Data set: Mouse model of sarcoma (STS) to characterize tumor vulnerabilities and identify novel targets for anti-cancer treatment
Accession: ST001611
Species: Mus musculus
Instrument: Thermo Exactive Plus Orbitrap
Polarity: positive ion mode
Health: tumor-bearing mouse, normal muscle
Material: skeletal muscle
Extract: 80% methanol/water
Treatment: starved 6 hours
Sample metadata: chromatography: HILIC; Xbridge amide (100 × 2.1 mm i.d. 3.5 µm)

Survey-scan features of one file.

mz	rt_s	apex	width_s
143.082	458	2.6e6	5
171.006	458	1.2e6	6
194.118	458	1.1e6	15
608.090	458	6.2e5	6
655.155	458	5.7e5	3
241.049	458	5.1e5	5
308.091	459	7.5e7	5
148.061	459	4.4e7	5
130.050	459	1.3e7	5
110.027	459	5.3e6	6
325.043	459	2.5e6	6
102.055	459	2.4e6	5
179.049	459	1.1e6	5
166.086	459	9.5e5	6
330.073	459	6.4e5	6
146.081	459	5.9e5	5
74.097	459	5.4e5	15
84.044	461	7.7e6	6
496.108	461	3.5e6	5
656.139	461	3.2e6	5
696.117	461	2.2e6	5
132.066	461	1.8e6	3
160.097	461	9.1e5	6
458.074	461	7.6e5	5
349.055	462	1.0e8	5
137.046	462	7.4e7	5
697.101	462	1.9e7	5
233.067	462	1.5e6	5
371.036	462	1.3e6	5
97.028	462	1.2e6	7
176.128	462	9.7e5	5
138.043	462	9.6e5	5
673.091	462	5.6e5	5
262.129	463	2.5e6	5
134.045	463	1.5e6	6
213.016	463	7.1e5	6
249.156	463	6.3e5	5
132.077	464	1.9e9	5
480.124	464	2.6e7	5
611.194	464	1.1e7	5
263.146	465	1.2e8	6
90.055	465	3.3e7	6
742.263	465	2.2e6	5
492.194	465	2.1e6	6
623.263	465	1.2e6	5
873.332	465	7.1e5	5
133.074	466	2.0e7	7
114.066	466	1.4e7	7
525.286	466	1.3e7	6
132.083	466	9.7e6	5
394.216	466	3.4e6	6
264.143	466	1.7e6	6
754.332	466	1.2e6	5
87.079	466	9.0e5	7
852.308	466	7.2e5	5
115.050	466	6.3e5	7
656.355	466	5.9e5	5
654.246	467	2.6e6	6
785.316	467	1.1e6	5
136.048	467	9.2e5	8
90.055	469	2.5e7	6
795.186	469	1.6e6	5
154.059	469	1.5e6	8
559.107	469	9.4e5	5
132.128	469	9.1e5	7
162.113	470	3.2e8	7
104.107	470	1.7e7	3
664.117	470	5.2e6	6
428.037	470	2.8e6	9
392.107	470	1.7e6	5
163.110	470	1.2e6	6
332.562	470	8.1e5	5
102.091	470	7.6e5	6
364.066	470	5.0e5	7
243.027	471	1.6e7	7
109.029	471	4.9e6	8
76.039	471	2.4e6	3
503.057	471	2.3e6	6
99.044	471	1.3e6	7
350.085	471	1.2e6	7
85.028	471	1.0e6	3
609.085	471	1.0e6	6
123.056	471	1.0e6	12
489.115	471	6.2e5	6
81.034	471	5.5e5	8
127.039	472	2.2e7	7
225.016	472	1.8e7	7
521.068	472	1.4e7	6
336.069	472	1.4e7	6
261.037	472	1.2e7	7
207.006	472	1.0e7	7
120.066	472	7.1e6	8
76.076	472	5.1e6	5
380.096	472	4.5e6	6
278.064	472	4.4e6	7
102.055	472	1.3e6	10
194.118	472	6.7e5	14
129.066	472	6.1e5	6
140.995	472	5.9e5	7
781.097	472	5.5e5	5
104.103	472	5.3e5	8
98.984	473	2.0e7	8
322.071	473	3.5e6	5
283.019	473	2.5e6	7
348.071	473	1.7e6	13
74.060	473	1.4e6	6
613.160	473	1.2e6	5
339.097	473	1.1e6	5
126.022	473	8.7e5	12
151.144	473	7.4e5	5
307.084	473	5.1e5	6
229.155	474	6.2e7	7
76.076	474	3.3e6	5
84.044	474	2.5e6	5
140.002	474	6.5e5	13
104.107	475	1.4e8	7
131.053	477	5.0e6	5
198.089	477	2.9e6	10
407.107	477	7.6e5	7
258.110	478	1.3e8	6
147.077	478	1.2e8	7
130.050	478	9.3e7	7
148.080	478	6.7e6	7
169.059	478	2.3e6	7
101.071	478	1.9e6	5
280.092	478	1.6e6	6
515.214	478	1.1e6	5
389.180	478	9.6e5	6
148.074	478	9.2e5	7
495.124	478	8.1e5	7
84.044	479	1.8e7	5
241.155	479	2.2e6	7
176.128	479	1.2e6	6
90.055	479	6.9e5	8
357.214	480	3.7e6	7
88.039	480	7.0e5	5
146.118	481	2.8e7	6
216.063	481	7.2e6	6
106.050	481	6.2e6	7
198.053	481	7.6e5	6
160.133	482	2.3e8	4
133.061	482	2.9e6	5
98.984	482	1.7e6	15
176.103	484	1.8e7	6
159.077	484	1.4e7	6
142.027	484	2.1e6	13
113.071	484	1.3e6	7
101.060	484	5.3e5	4
160.133	485	3.7e8	5
161.131	485	1.2e6	6
198.085	485	1.1e6	7
427.096	485	7.9e5	7
142.035	485	5.4e5	16
360.150	486	1.8e6	6
257.090	486	5.6e5	11
124.025	487	1.1e6	25
140.002	487	9.7e5	7
105.110	487	9.1e5	7
165.051	487	6.1e5	19
84.045	491	7.6e5	6
184.074	492	1.8e7	15
203.053	492	3.9e6	5
133.080	492	1.9e6	14
218.114	492	1.1e6	6
90.055	492	7.0e5	13
198.097	492	5.3e5	6
174.088	492	5.1e5	13
156.077	493	1.1e7	15
118.086	493	4.1e6	47
157.080	493	6.9e5	15
270.101	495	2.0e6	6
124.025	500	8.7e5	5
140.002	500	8.5e5	13
130.098	500	6.9e5	21
249.096	502	2.8e6	6
104.107	502	1.8e6	8
265.070	502	7.8e5	6
453.221	502	5.2e5	5
227.114	504	1.2e8	7
110.071	504	4.9e6	8
210.088	504	4.5e6	7
467.237	504	1.8e6	6
228.112	504	1.7e6	7
124.025	504	1.1e6	6
181.109	504	1.0e6	7
140.002	504	8.6e5	5
209.104	504	8.0e5	6
241.130	505	4.6e8	7
170.093	505	6.9e6	8
242.127	505	5.7e6	7
121.570	505	1.3e6	7
197.140	505	1.0e6	7
109.076	505	9.1e5	7
126.103	505	6.0e5	7
153.066	505	5.3e5	7
121.069	506	1.0e7	7
212.103	506	9.7e6	7
263.112	506	5.2e6	7
481.252	506	2.9e6	7
168.113	506	8.2e5	7
